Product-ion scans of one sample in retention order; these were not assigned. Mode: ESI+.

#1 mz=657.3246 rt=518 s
82.944 ... 13; 123.078 ... 12; 134.034 ... 11; 150.010 ... 10; 161.029 ... 11; 164.088 ... 15; 215.018 ... 12; 288.045 ... 11; 316.171 ... 24; 330.234 ... 12; 345.159 ... 19; 386.699 ... 11; 389.261 ... 19; 398.257 ... 11; 438.890 ... 14; 446.230 ... 11; 490.803 ... 14; 546.299 ... 12; 584.496 ... 12; 609.311 ... 24; 655.292 ... 30; 657.324 ... 100

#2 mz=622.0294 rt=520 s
184.072 ... 6; 185.951 ... 3; 208.974 ... 3; 212.912 ... 4; 227.927 ... 5; 245.914 ... 3; 246.919 ... 4; 247.933 ... 7; 248.917 ... 3; 267.938 ... 4; 269.934 ... 4; 289.941 ... 5; 331.954 ... 3; 391.978 ... 3; 393.973 ... 5; 413.973 ... 3; 455.993 ... 4; 475.994 ... 3; 477.990 ... 6; 540.010 ... 17; 558.019 ... 4; 622.030 ... 100

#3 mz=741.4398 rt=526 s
86.095 ... 7; 123.083 ... 3; 126.003 ... 3; 129.107 ... 3; 137.065 ... 3; 159.118 ... 2; 184.073 ... 63; 215.087 ... 2; 227.091 ... 4; 227.120 ... 3; 243.091 ... 2; 272.146 ... 3; 287.150 ... 2; 419.283 ... 3; 507.235 ... 4; 583.256 ... 2; 624.663 ... 2; 703.566 ... 3; 737.491 ... 2; 738.482 ... 4; 739.491 ... 2; 741.439 ... 100

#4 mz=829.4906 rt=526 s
125.000 ... 4; 129.104 ... 5; 131.068 ... 4; 183.112 ... 7; 184.072 ... 100; 207.144 ... 4; 247.991 ... 6; 256.078 ... 4; 589.937 ... 4; 604.881 ... 4; 645.494 ... 5; 702.268 ... 4; 808.573 ... 8; 809.590 ... 3; 810.614 ... 15; 811.607 ... 5; 812.487 ... 4; 825.523 ... 6; 826.572 ... 4; 826.601 ... 5; 827.724 ... 3; 829.496 ... 37

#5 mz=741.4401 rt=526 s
89.060 ... 2; 125.001 ... 6; 135.118 ... 2; 184.073 ... 43; 185.076 ... 5; 199.128 ... 2; 220.023 ... 2; 299.208 ... 2; 308.293 ... 2; 337.131 ... 2; 359.210 ... 2; 361.181 ... 2; 365.152 ... 2; 478.326 ... 2; 502.339 ... 2; 541.263 ... 3; 562.106 ... 2; 601.521 ... 2; 620.303 ... 2; 737.493 ... 4; 738.499 ... 3; 741.440 ... 100

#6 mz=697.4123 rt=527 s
75.015 ... 3; 86.095 ... 5; 111.042 ... 3; 121.065 ... 3; 125.000 ... 11; 140.067 ... 3; 184.073 ... 100; 193.078 ... 3; 207.097 ... 3; 229.023 ... 3; 234.198 ... 3; 237.043 ... 3; 245.068 ... 3; 264.271 ... 4; 266.995 ... 3; 271.121 ... 3; 534.287 ... 3; 693.472 ... 4; 694.458 ... 7; 694.498 ... 3; 695.500 ... 4; 697.413 ... 73

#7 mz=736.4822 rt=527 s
87.098 ... 8; 89.060 ... 14; 146.983 ... 10; 149.096 ... 11; 154.934 ... 9; 159.122 ... 8; 165.094 ... 18; 169.085 ... 10; 175.100 ... 12; 184.073 ... 100; 185.074 ... 9; 227.088 ... 9; 233.187 ... 16; 403.193 ... 13; 403.764 ... 10; 410.745 ... 9; 453.324 ... 9; 463.223 ... 11; 503.506 ... 8; 572.385 ... 8; 663.032 ... 9; 736.474 ... 78

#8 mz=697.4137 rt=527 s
86.094 ... 1; 95.046 ... 1; 104.105 ... 2; 113.067 ... 1; 124.998 ... 4; 139.040 ... 1; 155.034 ... 2; 166.063 ... 2; 184.073 ... 61; 271.115 ... 2; 291.143 ... 2; 310.026 ... 1; 448.983 ... 1; 464.767 ... 2; 479.897 ... 2; 493.762 ... 2; 651.414 ... 2; 693.510 ... 1; 694.464 ... 3; 695.370 ... 2; 695.472 ... 2; 697.411 ... 100

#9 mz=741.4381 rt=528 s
86.097 ... 7; 184.073 ... 100; 194.876 ... 3; 255.153 ... 3; 296.125 ... 4; 408.721 ... 3; 456.268 ... 3; 461.211 ... 3; 480.356 ... 3; 486.340 ... 3; 504.352 ... 3; 567.796 ... 3; 681.239 ... 3; 726.106 ... 3; 737.504 ... 4; 737.859 ... 3; 738.398 ... 3; 738.497 ... 8; 738.569 ... 3; 739.076 ... 5; 739.505 ... 3; 741.438 ... 80

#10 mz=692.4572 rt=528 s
121.066 ... 30; 181.078 ... 16; 183.092 ... 18; 184.073 ... 100; 233.197 ... 22; 250.145 ... 15; 256.046 ... 16; 271.152 ... 15; 273.130 ... 15; 277.216 ... 47; 278.218 ... 16; 315.177 ... 20; 321.171 ... 16; 367.210 ... 15; 371.264 ... 19; 419.728 ... 16; 488.078 ... 18; 569.806 ... 15; 605.681 ... 16; 651.403 ... 21; 689.547 ... 26; 689.588 ... 23

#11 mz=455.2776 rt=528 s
80.947 ... 10; 81.031 ... 12; 90.981 ... 10; 123.115 ... 10; 155.003 ... 10; 156.987 ... 12; 163.026 ... 9; 191.948 ... 10; 207.107 ... 13; 227.857 ... 11; 251.125 ... 10; 286.108 ... 10; 329.263 ... 10; 337.203 ... 17; 341.175 ... 13; 345.244 ... 10; 389.909 ... 9; 406.763 ... 11; 413.760 ... 10; 442.779 ... 10; 447.296 ... 11; 455.279 ... 100

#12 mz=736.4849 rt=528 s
89.062 ... 6; 98.988 ... 7; 135.117 ... 6; 165.093 ... 13; 176.041 ... 5; 184.074 ... 100; 185.067 ... 7; 210.160 ... 6; 304.955 ... 6; 307.266 ... 8; 351.209 ... 5; 355.077 ... 6; 375.199 ... 6; 388.932 ... 6; 477.358 ... 6; 616.732 ... 6; 647.407 ... 6; 695.456 ... 7; 731.853 ... 11; 733.583 ... 6; 734.548 ... 6; 736.486 ... 31

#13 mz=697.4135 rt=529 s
86.096 ... 2; 104.110 ... 3; 124.999 ... 2; 184.075 ... 59; 185.083 ... 2; 200.104 ... 1; 228.917 ... 1; 375.166 ... 2; 389.209 ... 1; 403.200 ... 2; 415.105 ... 1; 426.842 ... 2; 454.049 ... 1; 463.220 ... 1; 465.220 ... 1; 551.047 ... 1; 551.094 ... 1; 625.321 ... 1; 693.457 ... 1; 694.467 ... 4; 695.478 ... 1; 697.414 ... 100

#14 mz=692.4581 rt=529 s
83.082 ... 10; 89.060 ... 11; 99.080 ... 15; 111.072 ... 11; 133.093 ... 11; 148.083 ... 16; 181.085 ... 11; 184.076 ... 81; 197.962 ... 10; 200.104 ... 10; 233.188 ... 26; 278.144 ... 9; 279.229 ... 11; 348.792 ... 10; 381.223 ... 11; 391.187 ... 12; 404.131 ... 11; 408.250 ... 10; 523.773 ... 12; 625.311 ... 11; 659.257 ... 10; 692.457 ... 100

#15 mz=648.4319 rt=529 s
122.070 ... 7; 123.041 ... 7; 165.089 ... 11; 171.114 ... 8; 184.073 ... 18; 199.098 ... 7; 207.142 ... 6; 221.148 ... 6; 227.123 ... 6; 233.183 ... 9; 265.176 ... 6; 291.232 ... 6; 293.904 ... 6; 319.229 ... 7; 341.171 ... 6; 359.162 ... 12; 361.934 ... 7; 440.268 ... 11; 519.291 ... 6; 529.195 ... 6; 603.403 ... 12; 648.437 ... 100

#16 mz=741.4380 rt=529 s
125.000 ... 9; 140.070 ... 5; 155.031 ... 4; 184.073 ... 100; 187.065 ... 5; 197.194 ... 6; 213.046 ... 5; 250.129 ... 5; 251.140 ... 6; 265.264 ... 5; 293.993 ... 5; 401.275 ... 7; 411.907 ... 6; 428.817 ... 5; 439.255 ... 7; 449.257 ... 5; 508.777 ... 6; 594.759 ... 6; 689.600 ... 7; 723.045 ... 5; 725.576 ... 5; 741.437 ... 70

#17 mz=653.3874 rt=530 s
125.017 ... 2; 148.094 ... 3; 184.074 ... 2; 193.079 ... 2; 271.146 ... 2; 277.107 ... 2; 278.886 ... 2; 284.083 ... 2; 315.148 ... 3; 315.197 ... 2; 317.191 ... 2; 321.790 ... 2; 375.156 ... 2; 385.179 ... 2; 423.683 ... 2; 542.397 ... 2; 565.381 ... 2; 581.291 ... 2; 649.453 ... 2; 650.420 ... 2; 651.466 ... 2; 653.387 ... 100

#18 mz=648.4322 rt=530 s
139.034 ... 11; 157.087 ... 11; 159.114 ... 9; 184.072 ... 14; 193.122 ... 11; 194.116 ... 13; 195.123 ... 15; 199.016 ... 10; 206.109 ... 13; 233.191 ... 18; 255.155 ... 14; 271.104 ... 9; 306.892 ... 9; 315.136 ... 13; 321.250 ... 17; 343.191 ... 14; 448.255 ... 9; 450.224 ... 9; 466.145 ... 11; 469.167 ... 9; 518.684 ... 9; 648.434 ... 100

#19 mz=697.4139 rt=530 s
86.097 ... 9; 98.987 ... 3; 124.978 ... 3; 125.000 ... 20; 140.067 ... 3; 166.063 ... 4; 184.073 ... 100; 186.072 ... 3; 214.112 ... 3; 239.080 ... 3; 271.116 ... 6; 330.133 ... 2; 332.018 ... 3; 419.187 ... 5; 542.503 ... 4; 585.290 ... 3; 619.504 ... 3; 627.307 ... 3; 673.642 ... 3; 693.455 ... 3; 694.456 ... 3; 697.414 ... 62

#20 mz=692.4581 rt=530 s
124.999 ... 9; 127.077 ... 13; 165.091 ... 14; 184.073 ... 100; 194.123 ... 12; 209.123 ... 14; 233.190 ... 33; 244.988 ... 10; 260.124 ... 12; 265.155 ... 9; 277.220 ... 15; 279.123 ... 11; 312.786 ... 9; 323.201 ... 9; 427.192 ... 12; 439.999 ... 11; 488.795 ... 9; 634.878 ... 10; 689.427 ... 11; 689.553 ... 15; 690.498 ... 11; 692.461 ... 83

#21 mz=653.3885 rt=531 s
80.948 ... 2; 137.018 ... 3; 139.006 ... 2; 139.033 ... 2; 169.048 ... 2; 199.057 ... 2; 221.077 ... 2; 222.144 ... 2; 230.055 ... 2; 243.040 ... 2; 308.019 ... 2; 351.203 ... 3; 417.287 ... 2; 419.183 ... 2; 504.321 ... 2; 562.846 ... 3; 595.386 ... 2; 632.236 ... 2; 650.441 ... 2; 650.469 ... 3; 651.358 ... 3; 653.390 ... 100

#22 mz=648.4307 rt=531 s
87.045 ... 31; 114.981 ... 27; 121.064 ... 42; 132.073 ... 21; 165.049 ... 20; 177.132 ... 32; 183.097 ... 35; 219.079 ... 20; 221.159 ... 24; 233.188 ... 100; 273.123 ... 26; 277.224 ... 40; 278.210 ... 23; 337.274 ... 26; 344.152 ... 28; 347.247 ... 22; 384.748 ... 22; 387.182 ... 20; 418.409 ... 22; 465.084 ... 21; 467.727 ... 22; 594.750 ... 23

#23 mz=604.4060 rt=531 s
131.085 ... 14; 147.079 ... 13; 177.104 ... 11; 195.154 ... 11; 204.934 ... 12; 210.124 ... 17; 233.190 ... 26; 240.029 ... 12; 251.842 ... 19; 277.219 ... 22; 308.135 ... 11; 319.180 ... 12; 376.182 ... 12; 417.208 ... 12; 447.253 ... 14; 469.805 ... 12; 485.223 ... 13; 497.234 ... 15; 518.755 ... 12; 576.078 ... 14; 601.392 ... 14; 604.403 ... 100

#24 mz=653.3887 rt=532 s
138.995 ... 5; 156.031 ... 5; 165.034 ... 4; 165.084 ... 4; 184.104 ... 5; 215.085 ... 4; 227.131 ... 4; 289.127 ... 4; 295.203 ... 6; 295.269 ... 5; 318.215 ... 4; 363.284 ... 4; 399.250 ... 4; 407.097 ... 5; 420.193 ... 4; 435.742 ... 3; 572.229 ... 3; 586.752 ... 4; 640.299 ... 4; 650.421 ... 3; 651.455 ... 4; 653.389 ... 100

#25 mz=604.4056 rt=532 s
89.061 ... 19; 93.067 ... 13; 131.071 ... 9; 133.088 ... 17; 148.996 ... 12; 165.092 ... 12; 184.074 ... 13; 196.973 ... 10; 207.110 ... 11; 242.786 ... 10; 261.149 ... 13; 277.216 ... 18; 285.318 ... 10; 313.206 ... 10; 323.931 ... 10; 359.176 ... 9; 374.914 ... 9; 383.220 ... 10; 416.791 ... 9; 559.379 ... 14; 563.072 ... 12; 604.403 ... 100

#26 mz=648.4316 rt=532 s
89.062 ... 28; 118.078 ... 26; 165.094 ... 27; 184.075 ... 34; 185.084 ... 27; 223.110 ... 28; 233.185 ... 29; 287.186 ... 26; 319.201 ... 26; 345.011 ... 27; 355.217 ... 26; 366.658 ... 39; 406.784 ... 28; 407.442 ... 30; 422.765 ... 33; 464.294 ... 36; 476.259 ... 30; 482.980 ... 28; 537.355 ... 26; 559.397 ... 62; 646.417 ... 28; 648.434 ... 100

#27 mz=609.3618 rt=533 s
89.060 ... 2; 155.075 ... 2; 163.083 ... 2; 176.941 ... 2; 184.077 ... 5; 225.138 ... 2; 251.120 ... 3; 267.137 ... 2; 315.173 ... 2; 316.148 ... 2; 352.698 ... 2; 381.236 ... 2; 397.754 ... 2; 447.715 ... 2; 491.123 ... 2; 501.502 ... 2; 522.329 ... 2; 537.713 ... 2; 540.724 ... 2; 559.322 ... 2; 572.755 ... 2; 609.361 ... 100

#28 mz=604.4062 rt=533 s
89.060 ... 23; 109.063 ... 19; 121.065 ... 24; 165.091 ... 33; 204.936 ... 20; 211.128 ... 19; 228.841 ... 17; 233.098 ... 22; 276.783 ... 19; 291.881 ... 20; 292.153 ... 18; 294.218 ... 20; 305.252 ... 17; 314.934 ... 20; 359.169 ... 18; 416.698 ... 19; 439.743 ... 29; 521.880 ... 19; 537.273 ... 22; 540.709 ... 26; 559.398 ... 28; 604.408 ... 100

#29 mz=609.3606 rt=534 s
107.046 ... 4; 119.082 ... 3; 154.013 ... 5; 184.080 ... 4; 184.991 ... 4; 199.054 ... 4; 205.046 ... 5; 282.789 ... 4; 347.105 ... 6; 374.713 ... 3; 375.150 ... 4; 470.244 ... 4; 517.452 ... 6; 517.734 ... 3; 518.255 ... 5; 531.370 ... 4; 549.041 ... 3; 560.032 ... 4; 574.026 ... 4; 579.942 ... 3; 594.337 ... 5; 609.364 ... 100

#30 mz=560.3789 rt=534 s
100.076 ... 9; 121.064 ... 8; 122.071 ... 8; 142.938 ... 10; 150.066 ... 8; 155.031 ... 16; 165.090 ... 10; 184.074 ... 16; 190.008 ... 9; 233.189 ... 20; 277.221 ... 13; 308.758 ... 8; 332.843 ... 8; 337.201 ... 10; 355.225 ... 15; 403.233 ... 13; 410.348 ... 11; 417.711 ... 13; 424.781 ... 8; 426.280 ... 10; 515.346 ... 15; 560.377 ... 100

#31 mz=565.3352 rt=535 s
111.120 ... 2; 139.067 ... 2; 140.126 ... 3; 184.071 ... 5; 202.155 ... 3; 243.088 ... 2; 271.146 ... 2; 321.199 ... 2; 335.190 ... 2; 363.167 ... 2; 379.116 ... 2; 391.216 ... 2; 393.194 ... 3; 398.255 ... 2; 419.204 ... 2; 459.253 ... 3; 511.173 ... 2; 516.368 ... 3; 562.355 ... 8; 562.402 ... 3; 563.275 ... 3; 565.333 ... 100

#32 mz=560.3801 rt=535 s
89.059 ... 19; 121.069 ... 15; 126.029 ... 17; 133.090 ... 21; 147.077 ... 16; 165.134 ... 19; 172.853 ... 18; 174.128 ... 14; 177.110 ... 20; 184.069 ... 22; 214.089 ... 16; 228.992 ... 19; 233.186 ... 22; 265.143 ... 17; 277.214 ... 19; 287.207 ... 18; 355.936 ... 16; 389.774 ... 17; 530.337 ... 20; 555.674 ... 20; 558.237 ... 16; 560.379 ... 100

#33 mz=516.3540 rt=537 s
149.010 ... 29; 230.964 ... 22; 233.192 ... 30; 237.066 ... 34; 237.133 ... 24; 249.138 ... 24; 259.204 ... 28; 323.001 ... 25; 341.193 ... 21; 344.208 ... 20; 360.177 ... 19; 368.245 ... 23; 369.201 ... 19; 397.755 ... 27; 401.209 ... 21; 431.722 ... 24; 456.264 ... 24; 480.156 ... 27; 488.741 ... 20; 505.471 ... 29; 507.335 ... 32; 516.352 ... 100

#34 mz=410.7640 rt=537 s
121.063 ... 13; 125.001 ... 16; 163.013 ... 17; 166.067 ... 23; 184.074 ... 35; 211.062 ... 16; 271.141 ... 14; 313.206 ... 18; 319.194 ... 52; 331.218 ... 15; 337.014 ... 13; 337.202 ... 100; 338.202 ... 20; 341.186 ... 34; 345.216 ... 13; 355.217 ... 30; 359.249 ... 14; 360.235 ... 15; 369.218 ... 14; 371.265 ... 27; 376.748 ... 13; 409.224 ... 16

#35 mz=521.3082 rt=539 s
85.098 ... 6; 157.007 ... 5; 159.079 ... 5; 180.957 ... 5; 184.075 ... 8; 193.005 ... 5; 213.008 ... 6; 253.110 ... 5; 258.977 ... 5; 269.140 ... 5; 279.123 ... 5; 299.070 ... 5; 341.771 ... 6; 370.181 ... 8; 383.226 ... 5; 384.243 ... 4; 387.089 ... 5; 433.902 ... 6; 451.502 ... 6; 459.118 ... 5; 463.725 ... 5; 521.309 ... 100

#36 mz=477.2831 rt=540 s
121.060 ... 3; 140.996 ... 3; 155.027 ... 3; 162.945 ... 3; 192.147 ... 2; 192.845 ... 3; 197.034 ... 2; 324.122 ... 3; 325.164 ... 3; 337.208 ... 3; 365.150 ... 3; 410.758 ... 3; 417.717 ... 3; 419.211 ... 3; 427.205 ... 2; 433.161 ... 4; 472.233 ... 3; 474.215 ... 3; 474.345 ... 3; 475.275 ... 5; 475.332 ... 3; 477.283 ... 100

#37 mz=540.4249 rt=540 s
80.060 ... 16; 123.120 ... 26; 180.951 ... 11; 184.075 ... 36; 184.099 ... 14; 223.069 ... 13; 260.762 ... 11; 283.264 ... 19; 284.272 ... 11; 303.236 ... 13; 307.154 ... 14; 319.191 ... 14; 340.321 ... 68; 341.317 ... 24; 371.261 ... 13; 373.136 ... 11; 453.924 ... 13; 473.046 ... 11; 511.774 ... 11; 537.341 ... 16; 537.527 ... 17; 540.424 ... 100

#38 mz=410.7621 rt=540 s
86.098 ... 35; 95.053 ... 11; 97.102 ... 13; 181.075 ... 10; 184.079 ... 31; 192.887 ... 10; 211.096 ... 15; 217.962 ... 10; 262.259 ... 11; 263.968 ... 11; 319.196 ... 26; 320.193 ... 14; 337.205 ... 100; 338.204 ... 36; 339.208 ... 13; 341.181 ... 32; 345.223 ... 22; 355.212 ... 25; 356.222 ... 14; 363.214 ... 11; 371.269 ... 23; 384.283 ... 27

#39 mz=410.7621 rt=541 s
86.096 ... 20; 115.979 ... 14; 123.040 ... 12; 133.032 ... 13; 151.154 ... 14; 163.015 ... 21; 163.154 ... 15; 184.076 ... 18; 198.963 ... 13; 202.108 ... 13; 319.198 ... 52; 337.204 ... 100; 339.213 ... 14; 341.177 ... 25; 354.907 ... 13; 362.268 ... 14; 371.213 ... 16; 371.268 ... 41; 371.764 ... 38; 380.272 ... 15; 384.280 ... 34; 410.758 ... 19

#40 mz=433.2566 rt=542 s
83.021 ... 4; 140.982 ... 3; 155.994 ... 3; 160.006 ... 3; 170.987 ... 3; 171.084 ... 3; 184.076 ... 6; 198.967 ... 3; 250.976 ... 4; 311.293 ... 21; 312.297 ... 5; 353.659 ... 4; 361.269 ... 3; 371.271 ... 4; 393.262 ... 4; 393.765 ... 4; 408.762 ... 3; 412.811 ... 3; 430.355 ... 4; 430.389 ... 6; 431.396 ... 10; 433.257 ... 100

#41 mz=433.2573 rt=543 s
115.070 ... 3; 118.922 ... 4; 125.003 ... 5; 163.006 ... 3; 174.129 ... 5; 191.105 ... 4; 278.226 ... 4; 311.293 ... 20; 312.296 ... 12; 312.847 ... 4; 331.216 ... 4; 341.169 ... 5; 343.149 ... 3; 371.268 ... 3; 374.198 ... 4; 384.260 ... 4; 417.211 ... 4; 430.325 ... 4; 430.389 ... 9; 431.256 ... 6; 431.390 ... 11; 433.255 ... 100

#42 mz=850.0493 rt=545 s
119.087 ... 11; 123.117 ... 11; 184.072 ... 38; 185.078 ... 11; 227.036 ... 13; 240.137 ... 11; 275.963 ... 12; 284.105 ... 13; 298.143 ... 12; 305.981 ... 24; 385.216 ... 11; 451.288 ... 11; 474.523 ... 14; 504.353 ... 13; 515.293 ... 14; 665.538 ... 13; 675.991 ... 13; 731.691 ... 13; 751.437 ... 11; 808.011 ... 100; 809.003 ... 17; 810.007 ... 11

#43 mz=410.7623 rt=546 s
80.975 ... 9; 86.095 ... 28; 124.998 ... 22; 163.013 ... 8; 184.039 ... 10; 184.072 ... 13; 190.965 ... 8; 206.818 ... 9; 210.032 ... 10; 258.039 ... 16; 280.130 ... 9; 319.196 ... 36; 320.198 ... 20; 337.205 ... 100; 338.214 ... 24; 341.182 ... 34; 355.214 ... 28; 359.198 ... 9; 371.775 ... 19; 380.265 ... 14; 382.263 ... 11; 389.236 ... 10

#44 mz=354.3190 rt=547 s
80.949 ... 7; 84.091 ... 6; 86.097 ... 5; 136.902 ... 6; 137.055 ... 7; 147.045 ... 6; 184.043 ... 7; 184.072 ... 100; 185.069 ... 4; 186.075 ... 4; 204.111 ... 6; 257.264 ... 6; 262.256 ... 6; 263.257 ... 7; 264.269 ... 45; 265.284 ... 5; 298.205 ... 4; 305.273 ... 4; 307.966 ... 5; 331.302 ... 7; 349.310 ... 5; 354.315 ... 12

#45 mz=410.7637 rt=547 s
86.097 ... 11; 99.031 ... 10; 125.001 ... 17; 126.008 ... 10; 173.026 ... 10; 184.078 ... 21; 198.970 ... 12; 253.133 ... 9; 271.140 ... 9; 294.152 ... 11; 319.193 ... 30; 337.205 ... 100; 338.204 ... 30; 341.179 ... 24; 355.212 ... 36; 359.188 ... 9; 371.268 ... 15; 371.762 ... 10; 380.276 ... 13; 381.265 ... 9; 403.270 ... 12; 410.763 ... 14

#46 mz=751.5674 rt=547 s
86.097 ... 5; 121.110 ... 2; 123.115 ... 1; 124.999 ... 11; 146.982 ... 2; 171.119 ... 1; 184.074 ... 100; 263.128 ... 1; 283.271 ... 1; 337.201 ... 1; 361.273 ... 4; 390.279 ... 1; 393.172 ... 1; 561.360 ... 1; 568.513 ... 3; 569.509 ... 2; 692.368 ... 1; 692.503 ... 1; 696.017 ... 1; 725.546 ... 2; 749.277 ... 1; 751.573 ... 10

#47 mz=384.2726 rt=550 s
79.004 ... 20; 97.060 ... 18; 155.063 ... 16; 162.948 ... 49; 176.987 ... 23; 180.952 ... 19; 181.960 ... 18; 184.075 ... 15; 198.968 ... 32; 213.100 ... 27; 216.978 ... 23; 232.254 ... 13; 239.997 ... 15; 250.797 ... 15; 258.040 ... 14; 265.272 ... 17; 308.040 ... 14; 317.135 ... 14; 330.702 ... 17; 337.187 ... 16; 375.290 ... 19; 384.271 ... 100

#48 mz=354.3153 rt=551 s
84.039 ... 10; 95.017 ... 9; 124.998 ... 28; 136.111 ... 20; 136.989 ... 12; 177.016 ... 9; 182.116 ... 13; 184.074 ... 100; 185.075 ... 11; 185.988 ... 9; 186.949 ... 13; 196.139 ... 9; 197.025 ... 9; 200.132 ... 33; 230.147 ... 12; 235.878 ... 9; 242.134 ... 9; 256.241 ... 9; 262.260 ... 21; 264.269 ... 67; 265.272 ... 19; 331.301 ... 10

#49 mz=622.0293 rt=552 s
170.987 ... 2; 181.032 ... 1; 204.974 ... 2; 212.915 ... 1; 228.909 ... 2; 229.918 ... 1; 245.938 ... 3; 245.981 ... 1; 267.945 ... 1; 269.939 ... 3; 287.949 ... 2; 331.960 ... 3; 393.985 ... 2; 411.981 ... 3; 454.015 ... 1; 455.985 ... 3; 465.214 ... 1; 477.993 ... 2; 540.002 ... 7; 558.013 ... 3; 619.411 ... 3; 622.029 ... 100

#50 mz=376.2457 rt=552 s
89.060 ... 3; 90.061 ... 3; 98.975 ... 3; 102.091 ... 6; 113.077 ... 6; 119.087 ... 3; 123.119 ... 2; 132.095 ... 3; 136.114 ... 7; 163.038 ... 3; 179.024 ... 4; 256.234 ... 3; 273.958 ... 2; 278.821 ... 3; 291.156 ... 5; 311.294 ... 3; 317.805 ... 2; 319.259 ... 3; 331.299 ... 3; 337.201 ... 3; 343.195 ... 3; 376.246 ... 100

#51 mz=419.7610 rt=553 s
86.096 ... 100; 103.097 ... 61; 124.995 ... 43; 150.981 ... 42; 163.015 ... 62; 168.980 ... 35; 172.997 ... 38; 176.985 ... 67; 181.030 ... 54; 184.076 ... 96; 190.999 ... 50; 239.150 ... 91; 254.099 ... 37; 266.948 ... 44; 283.160 ... 37; 335.169 ... 40; 337.160 ... 48; 337.206 ... 40; 339.041 ... 35; 340.991 ... 35; 361.205 ... 47; 380.769 ... 56

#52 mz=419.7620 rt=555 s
83.086 ... 36; 109.102 ... 42; 125.003 ... 37; 140.914 ... 43; 167.008 ... 38; 172.994 ... 48; 180.951 ... 40; 184.074 ... 61; 184.968 ... 40; 185.010 ... 57; 199.033 ... 42; 203.023 ... 38; 249.062 ... 37; 265.273 ... 62; 335.157 ... 82; 337.171 ... 94; 338.177 ... 47; 357.231 ... 39; 380.260 ... 76; 389.271 ... 100; 398.302 ... 40; 417.288 ... 50

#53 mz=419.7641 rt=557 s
86.096 ... 28; 109.106 ... 21; 116.962 ... 17; 135.114 ... 23; 170.854 ... 17; 184.076 ... 100; 192.010 ... 16; 194.002 ... 19; 229.038 ... 17; 231.015 ... 20; 233.084 ... 17; 278.922 ... 17; 280.084 ... 18; 311.305 ... 21; 335.177 ... 43; 337.172 ... 60; 338.169 ... 19; 340.154 ... 21; 375.216 ... 20; 379.746 ... 17; 389.259 ... 44; 417.150 ... 17

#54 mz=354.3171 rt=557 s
86.098 ... 10; 93.059 ... 6; 103.013 ... 7; 113.084 ... 6; 123.041 ... 5; 123.079 ... 6; 124.998 ... 22; 161.080 ... 6; 169.099 ... 6; 179.105 ... 6; 184.072 ... 100; 186.079 ... 7; 208.179 ... 8; 213.005 ... 6; 219.012 ... 5; 255.010 ... 7; 256.265 ... 9; 264.268 ... 55; 265.276 ... 13; 275.220 ... 5; 314.289 ... 6; 344.292 ... 5

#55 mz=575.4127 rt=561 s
112.965 ... 8; 123.041 ... 9; 127.064 ... 7; 156.012 ... 8; 174.999 ... 7; 184.076 ... 10; 239.060 ... 8; 243.066 ... 7; 255.072 ... 7; 264.200 ... 10; 337.208 ... 19; 338.172 ... 7; 387.470 ... 8; 411.503 ... 8; 427.972 ... 9; 502.330 ... 9; 521.024 ... 7; 523.362 ... 9; 527.860 ... 7; 572.308 ... 8; 572.611 ... 9; 575.412 ... 100

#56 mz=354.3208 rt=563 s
80.024 ... 12; 137.115 ... 14; 147.086 ... 14; 164.070 ... 10; 184.072 ... 100; 184.856 ... 10; 185.079 ... 17; 186.079 ... 9; 186.946 ... 11; 189.134 ... 15; 218.095 ... 9; 257.083 ... 12; 264.267 ... 75; 265.267 ... 17; 268.275 ... 10; 295.186 ... 10; 295.266 ... 10; 329.933 ... 14; 332.084 ... 10; 332.325 ... 11; 333.744 ... 14; 352.151 ... 9

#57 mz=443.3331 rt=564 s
123.117 ... 5; 133.099 ... 5; 150.977 ... 5; 163.013 ... 5; 169.029 ... 5; 184.078 ... 5; 185.012 ... 4; 211.088 ... 6; 225.031 ... 5; 229.050 ... 5; 242.038 ... 5; 247.053 ... 5; 251.127 ... 4; 268.989 ... 6; 269.161 ... 5; 281.087 ... 7; 307.123 ... 5; 356.210 ... 5; 369.203 ... 5; 384.267 ... 6; 390.762 ... 5; 443.335 ... 100

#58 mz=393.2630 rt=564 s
181.082 ... 27; 184.072 ... 100; 189.161 ... 20; 209.077 ... 18; 215.134 ... 19; 225.030 ... 19; 251.126 ... 24; 268.125 ... 19; 290.218 ... 17; 296.156 ... 17; 332.727 ... 20; 337.201 ... 38; 366.220 ... 21; 371.029 ... 18; 371.264 ... 22; 372.267 ... 30; 383.248 ... 20; 385.752 ... 39; 391.207 ... 27; 391.319 ... 21; 391.759 ... 21; 393.269 ... 33

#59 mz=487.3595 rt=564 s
96.998 ... 4; 154.159 ... 5; 161.138 ... 4; 163.013 ... 5; 184.068 ... 4; 275.095 ... 4; 281.767 ... 4; 292.852 ... 5; 307.108 ... 4; 313.129 ... 6; 356.025 ... 4; 380.266 ... 4; 393.223 ... 5; 437.282 ... 4; 440.012 ... 6; 441.759 ... 5; 441.870 ... 4; 443.213 ... 5; 446.383 ... 5; 467.213 ... 7; 485.134 ... 11; 487.362 ... 100

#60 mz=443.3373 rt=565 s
123.043 ... 4; 153.992 ... 4; 157.969 ... 3; 157.986 ... 3; 184.073 ... 11; 199.035 ... 4; 210.137 ... 4; 234.989 ... 4; 266.793 ... 4; 277.009 ... 4; 293.158 ... 4; 294.162 ... 4; 315.179 ... 3; 317.180 ... 4; 337.203 ... 10; 345.682 ... 5; 381.108 ... 4; 397.747 ... 6; 398.265 ... 4; 432.767 ... 5; 440.842 ... 4; 443.336 ... 100

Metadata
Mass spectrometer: maXis 4G
Run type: blank
Project: Nobel twin study blood plasma
Tags: blood, serum, twins, NAFLD, Cirrhosis
